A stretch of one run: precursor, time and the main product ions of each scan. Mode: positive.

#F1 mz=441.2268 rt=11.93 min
150.1045(18)|150.8336(13)|160.0069(16)|160.9841(15)|162.9904(16)|163.0284(13)|172.1503(14)|173.0775(17)|181.1297(16)|187.1013(13)|196.0789(13)|221.1175(13)|230.1225(13)|231.1066(18)|235.0305(13)|241.0478(16)|247.0880(14)|255.0645(33)|271.1739(17)|301.1178(13)|315.1873(17)|327.1704(18)|327.2348(100)|328.2375(28)|329.2375(15)|349.1776(13)|355.2024(13)|371.1636(16)|371.2267(12)|373.2388(36)|374.2317(12)|381.2438(12)|438.1597(14)|438.5140(15)|439.1673(12)|439.5174(26)

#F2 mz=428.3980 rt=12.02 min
90.9810(7)|91.9828(8)|148.9821(6)|156.9995(8)|158.9658(7)|163.0063(7)|163.0799(7)|179.9846(7)|183.0511(6)|185.0177(6)|191.1179(6)|193.0215(8)|221.0239(8)|226.2020(6)|235.0163(6)|235.0956(7)|240.8976(6)|243.2079(6)|244.8941(6)|259.2177(6)|276.0877(6)|293.2200(6)|297.1619(6)|301.1502(7)|315.1895(9)|335.2283(7)|336.6675(8)|339.1743(6)|343.2317(8)|345.1051(6)|356.3025(6)|372.4051(6)|384.2478(8)|413.3732(6)|426.2803(6)|428.3974(100)

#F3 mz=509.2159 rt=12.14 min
90.9751(11)|133.9983(10)|135.0127(16)|158.9683(10)|162.1268(9)|184.9764(23)|203.8944(9)|212.1165(10)|219.1041(11)|221.0297(9)|230.2652(12)|236.9370(10)|241.0549(11)|255.0609(9)|256.2656(9)|284.8797(13)|325.2127(19)|327.1610(11)|327.2336(100)|327.2850(9)|329.3363(11)|330.2424(10)|343.1874(9)|343.2408(11)|349.1234(11)|351.2362(11)|367.0804(10)|371.1095(9)|373.2411(27)|399.1737(9)|441.1730(10)|463.2437(10)|489.2395(10)|495.8481(9)|507.2671(10)|507.3412(25)

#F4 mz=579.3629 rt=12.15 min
90.0390(8)|163.0037(11)|169.0897(10)|174.0131(10)|178.1438(9)|183.0666(12)|184.9845(9)|202.0592(10)|209.0472(9)|227.1028(7)|231.0622(9)|261.8936(12)|262.7372(9)|289.1770(7)|291.2326(9)|301.8266(8)|315.2056(11)|327.2368(15)|341.2127(8)|344.7210(8)|373.2466(12)|374.2370(7)|375.0758(9)|385.1951(8)|397.2419(9)|399.2531(9)|412.0848(9)|442.2154(11)|443.1703(9)|443.2611(9)|494.2294(9)|512.4019(8)|540.3613(8)|576.3942(8)|577.3559(7)|579.3615(100)

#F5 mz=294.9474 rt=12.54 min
79.0560(11)|85.9981(10)|90.9765(17)|97.0657(13)|98.9609(9)|115.9669(100)|116.9703(13)|117.9658(48)|119.9593(17)|120.0855(8)|125.9700(12)|126.9713(12)|128.9729(12)|129.0655(12)|130.8739(9)|132.9793(11)|133.9788(16)|134.9740(9)|135.9735(11)|145.0802(11)|158.9659(10)|160.0839(11)|172.0865(9)|180.9653(13)|211.9486(10)|213.1202(9)|228.1864(10)|229.9647(20)|237.1215(11)|247.2149(10)|247.9666(11)|248.0032(9)|249.9654(11)|254.1484(10)|293.1705(8)|293.2386(10)

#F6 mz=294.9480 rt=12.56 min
90.9835(10)|100.9604(8)|115.9670(100)|116.9606(8)|116.9756(8)|117.9629(61)|118.9719(9)|119.9557(14)|130.9536(11)|133.9810(26)|135.9713(8)|137.9721(8)|140.0016(7)|143.9621(9)|145.0995(9)|149.0992(9)|158.9658(32)|159.9731(8)|161.0208(16)|172.0850(11)|186.0088(10)|188.0777(9)|193.1992(8)|211.9557(8)|213.1175(13)|213.9453(10)|229.9613(12)|230.9696(8)|247.9784(17)|249.9261(9)|250.1178(9)|252.9806(9)|254.2844(8)|255.1574(10)|266.9959(8)|267.0771(8)

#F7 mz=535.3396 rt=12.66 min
123.0865(9)|138.0004(7)|158.9693(8)|170.0482(11)|172.0374(9)|193.0172(10)|199.0053(9)|231.1000(11)|247.0969(11)|253.1076(8)|256.2704(10)|257.2643(8)|260.9408(8)|261.9404(9)|267.1393(12)|287.7946(11)|288.8207(10)|291.1124(8)|301.1797(10)|301.2253(9)|316.1966(10)|319.1338(8)|329.2086(10)|344.2474(8)|394.9104(10)|397.1574(8)|399.8121(10)|401.1487(10)|402.2523(8)|404.3162(8)|451.2262(9)|453.2681(8)|460.2908(8)|477.8906(11)|533.4077(13)|535.3378(100)

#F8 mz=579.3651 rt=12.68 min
90.9806(13)|129.0772(8)|134.1282(11)|149.0632(16)|162.9998(8)|171.0144(9)|175.0017(13)|183.1062(9)|221.0284(12)|236.1102(9)|245.0545(9)|251.0215(8)|258.0398(11)|309.1702(11)|315.2044(14)|317.8178(8)|324.6584(8)|325.1637(8)|325.2226(11)|327.2350(39)|328.2276(12)|343.2417(10)|343.4219(8)|350.0439(9)|353.2160(9)|372.2274(12)|373.2422(16)|374.2320(10)|387.0338(10)|396.9318(8)|443.1721(10)|443.2475(8)|533.2769(8)|569.4990(9)|577.3505(9)|579.3671(100)

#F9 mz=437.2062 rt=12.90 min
90.9771(8)|148.1231(8)|150.9575(8)|158.9696(10)|163.0015(26)|184.8887(7)|185.0158(7)|187.0737(7)|189.0228(9)|193.0203(7)|207.1019(7)|209.0805(7)|227.0417(8)|231.0972(15)|235.0242(7)|239.0549(9)|240.0856(7)|301.0628(9)|301.1767(9)|304.2236(8)|309.1181(7)|315.1604(7)|317.2195(8)|325.2155(27)|327.2375(28)|327.3039(9)|332.1987(8)|363.2240(13)|365.1549(8)|367.1443(9)|371.2312(7)|419.2820(8)|422.3894(8)|435.2065(9)|435.3438(18)|437.2069(100)

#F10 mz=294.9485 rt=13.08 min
65.0939(5)|90.9899(9)|94.9492(9)|115.9678(100)|117.9651(34)|117.9942(8)|118.9724(8)|119.9574(12)|120.9615(9)|130.9545(7)|131.0614(6)|133.9783(27)|135.9722(7)|136.0023(5)|136.9684(5)|147.9881(7)|151.0191(4)|156.9912(4)|158.9699(6)|158.9926(6)|161.9540(7)|161.9743(6)|171.9418(5)|177.0967(8)|198.0157(6)|211.9478(6)|213.9467(6)|214.9452(5)|215.8964(6)|219.0713(7)|229.9421(7)|229.9651(12)|247.9786(8)|252.2777(5)|253.1024(5)|293.2136(9)

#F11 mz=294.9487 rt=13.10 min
61.0511(11)|90.9821(8)|107.0627(9)|115.9686(100)|116.9768(24)|116.9971(8)|117.9640(88)|118.9696(9)|126.9723(10)|130.0665(10)|131.0022(11)|133.9769(29)|134.0020(8)|135.9752(17)|147.0801(9)|148.0968(10)|154.0238(8)|158.9682(13)|159.9741(8)|162.1361(9)|164.9604(10)|184.0441(8)|185.1433(9)|211.9514(8)|224.2116(9)|226.9704(10)|229.9642(13)|231.9643(10)|242.0121(8)|247.9762(14)|249.0202(8)|254.1507(8)|254.2944(8)|267.1891(10)|293.1936(8)|293.2235(8)

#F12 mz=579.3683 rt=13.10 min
161.1277(6)|175.0023(6)|175.0417(7)|185.0135(7)|199.0042(7)|206.9908(6)|229.0896(9)|233.0832(8)|238.9729(6)|243.0988(8)|247.0384(6)|255.0587(6)|274.1814(7)|296.9901(6)|303.1297(7)|327.2379(27)|328.2396(10)|329.1883(6)|334.0862(9)|343.2462(6)|345.2563(6)|349.2161(7)|359.1749(6)|359.2126(6)|373.2171(8)|373.2449(8)|374.2333(9)|399.0667(6)|405.2416(6)|406.0303(9)|414.1700(6)|445.0630(7)|484.3718(10)|535.1854(7)|555.2879(9)|579.3677(100)

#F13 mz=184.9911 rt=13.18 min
84.9567(5)|98.9636(32)|98.9816(11)|100.9608(18)|102.9361(7)|114.9659(7)|115.0132(4)|115.9695(8)|116.9356(6)|116.9538(11)|116.9759(100)|117.9848(15)|118.9708(49)|126.9717(41)|128.9664(13)|129.0755(9)|129.9761(8)|130.9573(10)|132.9549(6)|132.9722(14)|133.9791(6)|139.9955(9)|143.0817(9)|148.9649(27)|150.9678(9)|151.8998(7)|158.9601(7)|173.9810(10)|183.0935(8)

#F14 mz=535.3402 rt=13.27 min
49.0246(9)|124.0930(10)|184.9841(9)|205.0254(9)|205.1706(10)|209.1590(9)|255.0704(11)|263.0578(9)|299.2010(10)|301.2259(9)|301.8683(9)|303.0195(9)|313.0533(9)|321.1808(9)|325.2212(9)|326.1016(11)|331.2016(9)|334.9376(10)|337.8141(9)|343.2202(9)|345.2016(9)|351.2480(10)|353.2552(10)|398.1665(12)|399.1945(10)|399.2660(9)|421.2358(10)|442.9150(9)|445.2903(9)|453.2834(9)|489.1532(11)|489.3378(12)|505.3991(9)|525.9510(9)|532.3362(9)|535.3417(100)

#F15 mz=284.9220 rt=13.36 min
94.9436(12)|100.1181(12)|109.0655(13)|115.9682(56)|116.9762(13)|117.9650(34)|118.9693(12)|119.9799(12)|126.9737(11)|133.9808(12)|146.1045(12)|161.1332(12)|171.0883(11)|174.8681(25)|192.8798(100)|193.8903(11)|194.8751(26)|199.0245(12)|202.8733(18)|205.1281(12)|210.8918(74)|212.8860(41)|215.9000(29)|220.8755(19)|222.8731(19)|223.8790(11)|228.9049(43)|230.8981(34)|231.8728(14)|232.8815(18)|233.9110(25)|235.9029(27)|238.8869(23)|239.1331(11)|240.8870(13)|246.9135(18)

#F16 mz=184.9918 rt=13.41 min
62.0808(9)|84.9477(9)|98.9649(30)|98.9856(9)|100.9573(6)|102.9625(12)|106.0657(7)|106.9417(11)|114.9621(13)|115.9693(17)|116.9530(8)|116.9754(100)|116.9960(12)|117.9663(8)|117.9807(14)|118.9702(50)|118.9869(8)|120.9530(10)|126.9724(37)|128.0682(9)|128.9681(25)|129.9762(7)|130.9532(9)|132.9606(11)|134.9660(8)|138.1134(7)|138.9581(8)|141.9903(10)|145.9593(8)|148.9675(12)|150.9754(8)|155.1018(7)|167.0792(9)|168.0828(7)|169.1101(14)|183.0993(9)

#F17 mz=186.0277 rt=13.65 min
84.9499(11)|86.9439(8)|98.9650(44)|99.0255(11)|99.9679(9)|100.9776(9)|102.9589(6)|112.9594(7)|114.9620(8)|115.0586(10)|115.9658(9)|116.1336(11)|116.9764(100)|117.9819(10)|118.9713(49)|120.9676(10)|122.9423(8)|126.9717(34)|128.9668(14)|130.9569(19)|132.9512(27)|132.9703(8)|133.0015(9)|134.9662(8)|135.9660(8)|138.9572(20)|138.9844(9)|140.9481(6)|143.0829(6)|145.9574(9)|148.9667(24)|149.0622(10)|152.9560(9)|158.1050(7)|158.9635(7)|173.9794(10)

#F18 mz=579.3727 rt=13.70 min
156.9625(13)|193.0665(11)|195.1048(13)|206.9954(16)|216.0703(9)|227.1010(14)|229.2059(10)|231.0726(10)|241.0286(10)|267.0581(11)|269.1216(11)|278.0815(16)|293.1919(11)|321.1793(11)|327.2407(25)|329.2378(8)|346.2609(11)|351.2390(9)|373.2410(10)|374.2402(11)|375.1983(9)|375.2445(9)|377.2422(11)|382.0952(10)|398.1294(10)|410.2424(11)|443.1647(13)|444.3540(9)|490.3572(13)|491.2468(12)|515.0833(11)|519.3375(9)|534.4129(11)|539.3829(9)|576.2427(10)|579.3732(100)

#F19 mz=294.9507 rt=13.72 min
97.1064(12)|97.9525(8)|99.9517(9)|114.1013(10)|115.9693(71)|116.9745(11)|117.9638(100)|118.9644(9)|119.9598(23)|121.9747(11)|125.9652(9)|132.9559(9)|133.9818(23)|134.9322(10)|135.9788(15)|153.8501(12)|156.9975(9)|158.1978(12)|158.9700(10)|158.9945(11)|171.0008(10)|172.0865(11)|179.1170(9)|189.1671(11)|192.8816(10)|195.1077(10)|203.0335(12)|211.9568(21)|212.1321(11)|213.8699(11)|213.9565(18)|223.1017(10)|229.9657(14)|231.9669(16)|232.9652(10)|247.9777(18)

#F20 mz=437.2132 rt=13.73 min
55.0703(14)|89.0700(13)|90.9807(12)|123.0484(16)|126.9846(12)|154.9963(14)|158.9792(13)|162.1653(15)|163.0089(13)|173.0266(12)|175.0065(16)|179.1250(16)|184.9935(20)|187.0049(15)|187.0649(13)|188.0287(15)|189.0386(13)|203.0335(13)|206.1184(12)|231.8015(14)|233.0471(13)|235.1122(13)|246.9969(15)|255.0745(21)|296.1643(12)|299.1274(12)|300.1425(12)|301.1475(15)|325.2226(16)|373.2043(14)|374.2135(12)|379.2719(12)|385.9208(12)|395.2749(22)|435.3384(28)|437.2119(100)

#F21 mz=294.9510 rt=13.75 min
89.9256(7)|90.9807(16)|114.9621(8)|115.9213(8)|115.9683(100)|116.9747(15)|117.9643(64)|117.9877(9)|118.9669(11)|119.9611(19)|125.9647(10)|126.9801(7)|131.0715(9)|133.9807(23)|135.9778(13)|141.8655(7)|143.9626(7)|156.9899(7)|158.9716(10)|168.1223(7)|172.1021(7)|185.9734(8)|211.9553(17)|213.9774(6)|229.9675(20)|231.9636(6)|233.9552(6)|235.8594(8)|237.1234(8)|249.9727(9)|251.9702(7)|252.2364(6)|254.1522(7)|255.9809(6)|279.1865(8)|293.1851(6)

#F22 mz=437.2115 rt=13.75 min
90.9806(9)|99.0969(9)|104.9962(9)|139.9941(9)|141.0262(14)|148.9848(8)|153.0251(9)|158.9763(14)|159.0063(9)|163.0051(10)|171.0137(8)|174.9984(9)|182.0714(11)|184.9853(9)|187.0431(8)|197.0226(7)|204.0686(10)|205.0181(8)|230.9910(9)|237.1159(8)|239.0605(8)|241.1335(8)|247.0123(8)|253.0569(9)|255.0764(12)|264.0907(7)|271.1310(8)|273.0722(11)|301.1336(8)|301.1902(10)|327.2467(17)|369.1904(9)|369.2500(8)|372.2316(9)|375.2792(9)|437.2103(100)

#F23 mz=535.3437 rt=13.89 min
91.9729(11)|104.0510(14)|163.0063(10)|167.0155(9)|170.0478(10)|181.0533(9)|183.0703(9)|184.0453(10)|185.9867(13)|199.0672(11)|209.1168(10)|210.8885(11)|212.0390(9)|233.0101(12)|263.0768(10)|275.0924(10)|287.1235(9)|301.1759(12)|301.2242(9)|306.0946(12)|308.1188(12)|315.9914(10)|327.2241(12)|328.1021(9)|329.2192(8)|333.0464(11)|336.8226(14)|355.0011(9)|355.2810(10)|401.2086(11)|443.2309(15)|444.8436(10)|461.8365(9)|515.8406(9)|533.4106(9)|535.3457(100)

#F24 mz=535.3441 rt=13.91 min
115.9635(9)|148.9966(6)|155.0429(6)|158.9810(7)|164.0232(7)|187.0047(9)|211.0444(6)|215.1301(8)|221.0127(7)|232.0795(6)|245.1097(7)|260.0964(6)|271.1435(7)|271.1697(7)|290.8714(8)|312.8225(11)|315.2144(8)|317.1054(7)|318.9240(7)|335.1173(8)|336.8080(7)|350.0398(6)|350.0844(6)|350.9851(7)|357.1156(7)|363.2007(6)|367.8182(6)|395.1791(7)|395.2818(9)|409.1874(7)|411.1883(7)|441.4581(9)|459.8435(9)|475.8855(8)|493.1776(6)|535.3454(100)

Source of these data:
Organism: Homo sapiens
Acquired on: maXis
Preparation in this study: Breast milk extracted with different solvents; C18 reversed-phase UHPLC, Bruker maXis Impact, positive mode LC-MS/MS.
Study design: Human breast milk was extracted with different solvents to compare extraction efficiency for untargeted metabolomics. Runs include blanks, dilution tests and solvent screen samples.
Material: breast milk
Method: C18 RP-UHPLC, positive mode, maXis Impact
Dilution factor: 100
Project: Breast Milk metabolomics - Solvent Screen
MassIVE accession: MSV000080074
